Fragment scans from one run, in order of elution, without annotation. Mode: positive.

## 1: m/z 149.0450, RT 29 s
73.047:397 75.027:351 91.058:999 93.037:398 121.028:346 149.045:597

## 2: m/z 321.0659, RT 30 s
50.920:30 93.944:32 97.117:30 142.982:45 154.982:233 168.997:44 172.993:99 180.997:115 199.008:504 211.009:216 229.018:999 246.982:37

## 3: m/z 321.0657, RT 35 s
55.022:50 101.914:46 124.085:48 154.982:290 172.991:96 180.998:93 199.008:499 211.008:170 224.106:80 229.019:999 247.032:50

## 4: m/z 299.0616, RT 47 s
91.057:58 106.010:46 142.982:50 154.982:135 199.008:93 211.008:65 220.794:103 266.999:45 268.998:57 280.757:46 281.052:56 283.031:175 285.028:201 299.061:999

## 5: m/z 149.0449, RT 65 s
65.039:229 73.047:386 75.027:411 91.058:999 93.037:522 110.025:110 118.941:118 121.029:330 149.045:817

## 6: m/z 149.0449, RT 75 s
71.034:88 73.047:348 75.027:211 87.978:99 91.058:845 93.037:594 115.970:128 121.028:379 149.045:999

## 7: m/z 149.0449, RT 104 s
73.047:494 75.027:362 91.058:999 93.037:504 99.863:111 115.970:275 116.967:124 121.028:281 149.045:681

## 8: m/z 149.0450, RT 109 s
73.047:447 75.027:299 91.058:999 93.037:547 115.970:171 121.029:328 146.027:120 149.045:706

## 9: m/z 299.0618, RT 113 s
91.058:104 283.031:227 285.028:112 299.062:999

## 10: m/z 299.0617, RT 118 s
91.058:62 123.080:66 154.178:74 176.136:66 224.029:80 281.051:89 283.030:161 285.027:198 299.062:999

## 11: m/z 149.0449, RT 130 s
73.047:444 75.027:290 91.058:999 93.037:457 121.029:275 149.045:619

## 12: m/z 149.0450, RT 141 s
73.047:426 75.027:303 91.058:999 93.037:461 115.970:130 121.029:376 121.064:140 149.045:627

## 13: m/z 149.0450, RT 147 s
73.047:680 75.027:452 91.058:999 93.037:642 115.970:221 121.029:534 149.045:679

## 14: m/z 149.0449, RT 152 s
73.047:457 75.027:331 81.069:120 91.058:999 93.037:390 115.971:132 121.029:381 149.046:653

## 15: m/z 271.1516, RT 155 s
54.087:46 100.250:55 105.138:57 115.037:457 219.637:219 271.151:999

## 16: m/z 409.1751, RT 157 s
55.772:50 66.962:53 78.615:48 91.011:58 192.324:58 219.328:117 219.356:106 224.695:58 228.439:59 409.175:999

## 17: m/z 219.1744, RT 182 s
51.737:46 54.706:43 58.301:50 87.734:44 203.143:292 219.174:999

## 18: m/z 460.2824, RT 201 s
62.958:57 74.097:999 85.890:61 167.856:57 175.015:61 304.178:61 331.130:103 336.930:61

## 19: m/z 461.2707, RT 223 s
56.018:42 57.071:224 71.024:46 107.952:47 127.112:72 135.011:390 135.023:119 145.028:41 153.034:70 173.039:83 201.148:103 219.792:137 223.099:59 231.117:71 248.077:44 249.127:115 261.128:999 269.132:73 275.144:52 279.139:123 349.217:317 357.221:130 387.231:83

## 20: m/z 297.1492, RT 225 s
73.047:25 82.909:26 91.058:63 133.066:29 163.206:21 223.195:52 266.998:80 281.052:34 283.030:226 297.149:999

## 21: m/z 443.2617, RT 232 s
133.065:167 221.062:74 221.087:109 363.858:46 443.261:999

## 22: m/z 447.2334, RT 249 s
57.071:156 74.097:915 91.096:66 133.065:999 218.107:397 226.214:69 303.316:125

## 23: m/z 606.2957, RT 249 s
51.935:54 58.066:755 156.138:999 165.031:74 183.853:66 220.833:225 280.886:62 303.339:72 316.168:68 331.128:97 377.089:68 606.288:275

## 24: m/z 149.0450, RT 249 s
65.039:219 73.047:633 75.027:382 91.058:999 93.037:622 93.071:165 121.028:564 121.039:192 149.045:663

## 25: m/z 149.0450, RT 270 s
65.039:209 73.047:428 75.027:211 91.058:999 93.037:264 105.069:134 121.028:769 121.038:203 121.101:211 133.101:193 149.045:442

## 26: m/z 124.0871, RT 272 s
83.061:72 124.087:999

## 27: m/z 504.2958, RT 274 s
57.071:100 74.097:999 133.065:169 218.943:27 218.968:70 297.135:35

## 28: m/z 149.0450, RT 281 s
65.039:186 73.047:484 75.027:276 79.055:172 91.058:999 93.037:302 106.067:155 121.029:469 144.897:131 149.045:722

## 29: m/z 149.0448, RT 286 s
52.031:157 58.887:134 73.047:536 75.027:292 91.058:999 93.037:484 93.070:215 116.936:168 121.029:367 149.045:737

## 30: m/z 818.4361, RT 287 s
57.070:31 71.050:43 83.050:84 101.060:49 175.016:260 227.048:23 231.079:56 275.067:97 331.130:999 387.193:673 432.251:24

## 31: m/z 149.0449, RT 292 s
65.039:164 73.047:400 75.026:303 91.058:999 93.037:436 121.029:531 149.045:767

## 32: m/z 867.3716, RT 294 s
219.152:167 303.331:101 453.167:999 546.027:63 692.107:68

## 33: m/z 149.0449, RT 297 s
61.979:140 73.047:400 75.027:290 91.052:190 91.058:999 93.037:607 115.971:140 121.029:356 149.045:501

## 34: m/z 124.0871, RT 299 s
83.061:98 124.087:999

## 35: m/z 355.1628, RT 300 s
73.047:73 84.029:35 91.058:317 97.003:44 194.941:36 204.063:999 220.910:127 268.978:54 271.068:110 285.009:127 303.335:49

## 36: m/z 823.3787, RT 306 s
210.865:49 218.829:146 218.855:130 303.314:79 348.135:47 409.174:59 437.194:999 579.136:49 600.064:52

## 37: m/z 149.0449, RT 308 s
56.074:40 73.047:110 75.027:90 91.058:320 93.037:127 105.034:999 121.029:135 149.045:160

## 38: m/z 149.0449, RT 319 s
73.047:365 91.058:999 93.037:481 121.029:443 149.045:550

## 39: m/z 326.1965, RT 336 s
153.003:133 155.019:202 171.014:999 219.087:23 221.102:157 237.097:447 303.180:233 303.327:21

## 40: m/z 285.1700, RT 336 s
153.003:92 155.019:205 171.014:999 221.102:53 237.097:177

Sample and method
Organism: Escherichia coli
Mass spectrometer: Q Exactive HF
Material: cell extract
Strain: BW25113
Extract: ethyl acetate, resuspended in 50% methanol
Treatment: incubated with E. coli CutA
Genotype: wild type
Dataset: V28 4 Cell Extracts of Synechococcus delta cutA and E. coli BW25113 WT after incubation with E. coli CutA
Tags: Pulldown, CutA
